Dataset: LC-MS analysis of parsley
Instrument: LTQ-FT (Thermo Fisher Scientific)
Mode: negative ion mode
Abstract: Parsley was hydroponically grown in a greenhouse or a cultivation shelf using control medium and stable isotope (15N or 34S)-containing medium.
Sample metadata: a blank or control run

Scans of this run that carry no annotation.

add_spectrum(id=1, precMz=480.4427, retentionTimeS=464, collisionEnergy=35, mass=[331.2745,334.9344,406.8299,418.8187,433.9669,434.7813,436.2972,457.3762,458.7846,461.8817,462.4835,464.3531], height=[35,15,11,12,100,39,88,17,14,32,13,14])

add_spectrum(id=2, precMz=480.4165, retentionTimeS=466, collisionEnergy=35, mass=[334.9660,372.3110,390.7698,426.6829,432.9941,433.9215,434.8977,436.8725,457.1356,461.5594,462.2513,462.8688], height=[31,27,22,17,15,65,23,100,24,93,15,69])

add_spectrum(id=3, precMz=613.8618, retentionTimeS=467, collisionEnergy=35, mass=[523.7551,524.8344,567.8079,570.9062,582.1214,590.4970,595.7980,604.2364], height=[28,23,11,21,55,10,95,100])

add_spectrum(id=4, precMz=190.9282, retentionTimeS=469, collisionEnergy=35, mass=[146.9413], height=[100])

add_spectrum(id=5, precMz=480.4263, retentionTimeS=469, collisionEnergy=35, mass=[381.0462,390.2741,394.2290,405.8659,407.1648,416.1648,417.9317,419.4652,433.9894,456.9953,457.8038,462.0455,462.8400,471.2632], height=[38,22,67,16,25,39,70,48,47,100,55,24,47,73])

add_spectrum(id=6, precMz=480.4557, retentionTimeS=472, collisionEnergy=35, mass=[180.1671,334.9778,346.6781,361.2214,366.8138,390.6785,391.9414,405.9328,413.1362,433.8279,457.2613,462.0527,462.7807,466.0570], height=[34,28,16,12,21,22,18,16,12,57,73,93,15,100])

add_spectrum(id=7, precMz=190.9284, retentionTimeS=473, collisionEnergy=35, mass=[146.9321], height=[100])

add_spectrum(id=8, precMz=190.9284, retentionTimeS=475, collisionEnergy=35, mass=[103.1161,131.9758,143.8756,148.1627,172.9343], height=[78,29,56,49,100])

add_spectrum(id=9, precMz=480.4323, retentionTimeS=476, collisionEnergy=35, mass=[390.8383,392.9529,434.0225,435.2177,436.8219,450.0293,452.6699,457.7071,461.8600,471.5620], height=[3,9,8,35,13,7,14,9,5,100])

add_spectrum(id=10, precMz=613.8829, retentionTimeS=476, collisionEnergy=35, mass=[451.2153,523.7898,525.8704,533.6857,545.8206,567.9107,569.3461,570.0156,581.1982,585.5665,595.8201,603.4942,605.2781], height=[70,30,20,20,13,30,100,13,57,27,10,6,15])

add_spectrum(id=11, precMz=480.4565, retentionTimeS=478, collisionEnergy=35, mass=[326.9284,390.9018,405.0607,434.0247,434.8793,437.1748,452.0375,453.5140,457.2099,461.8833,462.6966], height=[42,59,22,95,100,64,22,45,86,61,33])

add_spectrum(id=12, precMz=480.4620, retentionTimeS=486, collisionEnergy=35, mass=[168.9512,280.7771,334.0209,335.1305,375.2164,390.8966,392.1571,395.0046,405.9567,433.8131,435.2783,437.0122,461.6561], height=[17,20,15,51,50,36,71,27,35,100,42,17,80])

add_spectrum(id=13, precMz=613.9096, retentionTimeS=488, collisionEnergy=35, mass=[485.2435,488.3414,523.8631,540.9138,547.1365,570.8442,584.1432,590.6147,591.2556,595.7654], height=[40,64,50,60,65,49,45,100,31,34])

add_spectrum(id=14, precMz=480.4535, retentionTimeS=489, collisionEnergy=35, mass=[335.0217,337.0268,394.7913,396.2299,406.0162,412.3268,433.6606,435.1492,457.2671,462.0206,466.2847], height=[30,40,24,14,26,13,82,18,100,96,30])

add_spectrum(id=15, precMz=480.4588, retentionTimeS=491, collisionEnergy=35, mass=[175.1476,282.9922,333.8700,334.7957,364.0115,390.9817,391.9926,405.9767,424.9950,433.9249,435.0378,435.9619,449.5152,471.8056], height=[24,21,40,29,14,37,47,29,14,54,48,44,100,43])

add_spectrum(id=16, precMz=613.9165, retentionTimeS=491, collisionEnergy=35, mass=[475.3074,545.8918,563.1837,567.6700,569.9368,577.8174,590.5213,592.1210,596.2267,596.9831,604.2410,605.2447], height=[18,24,30,100,33,17,55,43,36,14,22,75])

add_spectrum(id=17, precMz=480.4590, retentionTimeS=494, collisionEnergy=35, mass=[351.8703,373.8772,389.9836,391.0005,417.8230,420.3200,433.9682,435.1964,436.6885,450.8786,452.0323,462.4011,463.1615,471.9205], height=[9,22,20,32,19,18,64,39,99,24,12,100,18,20])

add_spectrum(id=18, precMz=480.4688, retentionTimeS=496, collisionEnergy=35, mass=[390.2681,407.8246,416.1407,433.9319,436.7602,444.7372,449.9115,461.6765,472.3359], height=[53,35,90,53,79,37,100,27,70])

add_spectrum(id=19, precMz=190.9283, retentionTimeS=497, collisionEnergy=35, mass=[146.9156], height=[100])

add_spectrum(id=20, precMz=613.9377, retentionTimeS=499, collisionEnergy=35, mass=[596.5768,600.6718], height=[100,45])

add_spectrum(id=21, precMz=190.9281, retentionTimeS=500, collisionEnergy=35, mass=[146.9141], height=[100])

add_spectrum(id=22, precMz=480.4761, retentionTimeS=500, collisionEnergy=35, mass=[334.0892,334.9258,381.1115,392.9723,417.8941,428.9804,433.8542,437.1109,449.0916,450.3747,462.0054,462.8581,471.5274], height=[13,13,36,65,16,55,100,16,10,41,66,15,73])

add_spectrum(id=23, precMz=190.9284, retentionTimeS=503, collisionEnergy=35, mass=[146.9258], height=[100])

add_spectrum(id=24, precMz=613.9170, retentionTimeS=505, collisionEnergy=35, mass=[523.8239,539.8726,567.5887,596.3000,604.4340], height=[49,25,13,66,100])

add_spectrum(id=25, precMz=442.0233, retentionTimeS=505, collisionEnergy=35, mass=[157.0493,258.1421,346.0125,368.0063,395.7818,397.4550,398.1701,401.0371,418.9627,423.8166,424.8074,433.8967], height=[11,46,21,22,25,100,38,16,100,77,40,17])

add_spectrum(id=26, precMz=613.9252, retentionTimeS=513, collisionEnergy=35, mass=[523.9523,568.5065,569.2803,572.2480,591.2629,595.6231], height=[29,58,38,70,100,84])

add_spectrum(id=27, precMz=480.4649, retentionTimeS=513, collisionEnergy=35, mass=[327.7817,389.6773,390.3975,391.8462,408.9459,434.0145,435.3557,444.7397,452.2306,459.3011,461.9203,471.4494], height=[21,25,16,12,19,35,55,17,16,64,100,31])

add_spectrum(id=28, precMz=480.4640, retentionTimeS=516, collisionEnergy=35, mass=[332.8540,335.1364,389.7653,391.4115,404.4320,424.3635,433.8440,436.2048,456.8135,462.0158,462.8438,469.8634,470.8589], height=[21,8,28,10,11,18,62,100,12,43,11,22,28])

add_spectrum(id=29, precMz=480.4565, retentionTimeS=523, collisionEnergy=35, mass=[335.3136,389.7085,390.7950,406.8138,413.8212,419.0072,433.9383,434.9475,435.9587,462.9968,471.1801], height=[66,15,21,50,33,16,20,23,43,100,75])

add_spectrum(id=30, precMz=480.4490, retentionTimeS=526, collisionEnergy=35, mass=[321.0917,334.8537,346.8417,392.9740,405.9017,411.7853,417.7979,433.1544,434.0669,435.0840,447.2612,457.1607,457.8987,461.8009], height=[27,16,22,16,32,34,18,19,100,36,47,18,85,97])

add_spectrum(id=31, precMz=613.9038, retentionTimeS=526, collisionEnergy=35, mass=[523.8162,535.0878,552.7925,567.1718,568.6722,569.7324,585.4246,596.4370], height=[17,17,11,31,14,40,20,100])

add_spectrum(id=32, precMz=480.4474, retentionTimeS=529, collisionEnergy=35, mass=[247.0176,257.2708,332.9343,337.1857,392.1218,418.7986,433.7594,435.7178,470.9432], height=[33,44,20,33,20,46,100,61,65])

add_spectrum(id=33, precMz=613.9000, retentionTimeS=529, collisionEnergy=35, mass=[468.8708,567.8961,569.7101,570.9500,583.2193,590.4220,591.1190,595.5930,596.8492], height=[10,30,37,42,36,24,100,29,15])

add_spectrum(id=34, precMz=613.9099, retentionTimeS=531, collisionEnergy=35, mass=[495.7560,525.0267,546.1165,547.3305,568.6901,569.7852,577.9443,591.0916,592.3502], height=[18,26,30,61,60,18,60,53,100])

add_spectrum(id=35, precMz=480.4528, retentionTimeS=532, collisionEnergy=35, mass=[373.9029,382.0294,405.9489,417.7076,433.9337,436.4618,461.7872,462.8354,470.9867], height=[26,23,12,18,73,71,94,100,57])

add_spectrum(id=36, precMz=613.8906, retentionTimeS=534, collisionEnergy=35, mass=[525.7061,549.2455,567.8586,568.5779,569.5604,583.8455,591.3629,595.1345,595.7787], height=[13,100,61,27,30,13,17,52,35])

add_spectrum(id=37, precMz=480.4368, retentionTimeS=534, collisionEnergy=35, mass=[389.7516,392.8877,433.8968,434.9125,435.8451,461.8745,470.5726,471.4768], height=[21,18,100,41,17,76,36,27])

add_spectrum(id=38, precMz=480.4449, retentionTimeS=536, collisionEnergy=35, mass=[333.9995,392.8114,406.1416,406.9691,433.8362,434.9815,435.9616,461.8300,471.8598], height=[11,29,23,27,37,11,27,100,35])

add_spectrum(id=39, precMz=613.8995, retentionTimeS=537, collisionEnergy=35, mass=[551.4427,567.9072,570.7160,583.6429,590.3670,591.0552], height=[93,50,40,75,100,78])

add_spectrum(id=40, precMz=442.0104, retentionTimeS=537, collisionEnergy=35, mass=[296.0112,324.1817,344.0974,352.0230,353.7762,395.8005,397.8590,398.8321,415.8382,419.3564,423.9904,427.1087,432.4487], height=[11,21,11,12,28,31,100,22,5,32,50,19,32])

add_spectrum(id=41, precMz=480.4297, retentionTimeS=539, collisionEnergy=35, mass=[348.9922,389.8927,416.0366,434.0923,435.9850,436.7059,445.4592,461.7979,462.8753,470.6703,471.3428,472.1026,473.2536], height=[21,48,23,100,79,33,47,64,56,34,48,63,30])

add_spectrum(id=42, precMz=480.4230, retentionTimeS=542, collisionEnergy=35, mass=[363.9210,392.3777,406.8102,408.3394,413.0895,417.9558,428.1129,434.0897,436.7302,456.7348,457.8849,461.8925], height=[29,28,12,12,12,22,10,48,25,16,30,100])

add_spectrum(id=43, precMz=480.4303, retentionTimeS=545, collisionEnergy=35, mass=[262.0774,335.0028,351.9953,368.3132,389.7675,390.9742,434.0120,434.7668,436.4776,457.0576,462.0099,473.9333], height=[23,16,13,7,23,11,10,58,26,90,100,36])

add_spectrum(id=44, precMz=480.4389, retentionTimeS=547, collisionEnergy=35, mass=[334.8876,362.7839,387.8301,396.0187,407.0039,435.0609,436.2549,437.2832,457.7848,462.1283,462.7724], height=[100,42,26,38,34,27,53,26,57,83,55])

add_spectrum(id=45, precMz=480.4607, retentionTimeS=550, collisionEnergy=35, mass=[168.8027,221.1153,304.8548,335.3031,362.2580,405.8273,433.8997,435.0569,436.7834,448.3631,461.8381,462.7384,471.4906], height=[18,43,32,15,17,99,83,70,57,100,17,25,40])

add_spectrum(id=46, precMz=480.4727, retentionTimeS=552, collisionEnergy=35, mass=[288.8374,334.7554,346.7791,359.9610,406.1898,433.9615,436.0336,436.9786,461.7798], height=[22,10,18,12,80,21,21,13,100])

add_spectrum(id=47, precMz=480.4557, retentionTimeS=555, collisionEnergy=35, mass=[335.0768,390.0703,392.7719,405.9349,406.6791,417.8904,434.8184,436.8626,437.4892,457.8333,461.8590], height=[12,90,20,16,10,13,18,18,15,48,100])

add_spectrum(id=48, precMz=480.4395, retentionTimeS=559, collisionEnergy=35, mass=[288.7845,367.0602,389.8468,390.8951,394.7020,405.9065,406.9262,412.8587,433.8089,435.2974,436.1513,448.3052,461.7337,465.5564], height=[12,19,100,66,10,13,15,22,90,48,29,8,30,8])

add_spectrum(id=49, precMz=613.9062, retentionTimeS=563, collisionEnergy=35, mass=[276.9000,467.2191,485.3362,525.8777,545.6620,551.6157,554.8444,568.0555,569.6459,595.7670,605.3865], height=[100,85,30,25,55,40,22,95,33,35,70])

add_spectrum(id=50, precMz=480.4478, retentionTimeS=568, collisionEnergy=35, mass=[405.7933,422.8450,457.5044,461.7583,463.0291,464.7137,465.9668,472.9253,476.0623], height=[38,10,15,100,20,35,18,14,8])

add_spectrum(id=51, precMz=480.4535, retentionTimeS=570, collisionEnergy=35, mass=[335.0906,360.7800,363.7751,389.8248,392.7174,421.6971,433.7492,434.9708,436.2010,439.9719,457.0230,458.6895,461.7517], height=[62,30,50,59,37,14,69,72,49,40,17,80,100])

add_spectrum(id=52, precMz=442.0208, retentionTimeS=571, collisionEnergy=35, mass=[270.0099,302.2247,374.1424,395.1133,395.8755,397.4577,405.9109,419.3500,423.8831], height=[11,36,12,87,18,13,29,100,23])

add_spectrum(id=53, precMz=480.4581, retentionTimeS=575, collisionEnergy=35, mass=[363.0811,372.3228,374.7567,388.8423,392.8630,427.1995,434.0446,434.9276,436.9221,452.7517,456.8008,461.6721,470.9574], height=[16,16,21,34,16,20,100,26,54,27,12,56,54])

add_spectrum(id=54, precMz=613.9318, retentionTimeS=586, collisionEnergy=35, mass=[523.9594,525.6138,567.2531,569.4700,577.3538,578.7338,586.7573,595.6877,599.2512], height=[61,76,53,96,78,42,53,36,100])

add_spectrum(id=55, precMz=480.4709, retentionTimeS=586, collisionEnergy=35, mass=[169.0001,390.8698,393.0480,433.9113,436.1741,461.9195,462.8472,467.1557,472.8222], height=[30,7,25,46,28,100,21,16,99])

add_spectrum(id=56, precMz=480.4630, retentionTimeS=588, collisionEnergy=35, mass=[261.0229,334.9041,407.1391,412.2887,418.9712,431.8018,433.7970,434.8551,436.9462,456.8491,457.8928,461.8965,462.9436], height=[7,25,16,6,7,24,100,9,7,25,68,7,29])

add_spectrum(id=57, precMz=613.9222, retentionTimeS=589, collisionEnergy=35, mass=[505.4708,523.8535,525.8533,568.0104,582.1868,591.3409], height=[40,100,22,24,29,33])

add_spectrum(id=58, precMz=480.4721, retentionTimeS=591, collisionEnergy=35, mass=[347.1231,390.6902,392.8521,405.2467,405.8716,419.0515,433.8295,434.7507,451.8098,462.0368,471.0166,472.2768], height=[51,22,85,17,91,50,39,100,17,58,89,27])

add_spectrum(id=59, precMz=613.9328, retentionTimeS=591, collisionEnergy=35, mass=[523.7376,567.5412,569.5253,570.5101,577.2043,590.3141,596.0517,605.3983], height=[57,48,14,21,18,22,28,100])

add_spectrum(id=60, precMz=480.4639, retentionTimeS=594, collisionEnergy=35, mass=[334.7018,406.7232,408.2316,432.0169,434.5152,436.4073,452.6997,458.3452,461.7265,462.9511], height=[24,16,17,35,100,62,8,36,9,12])
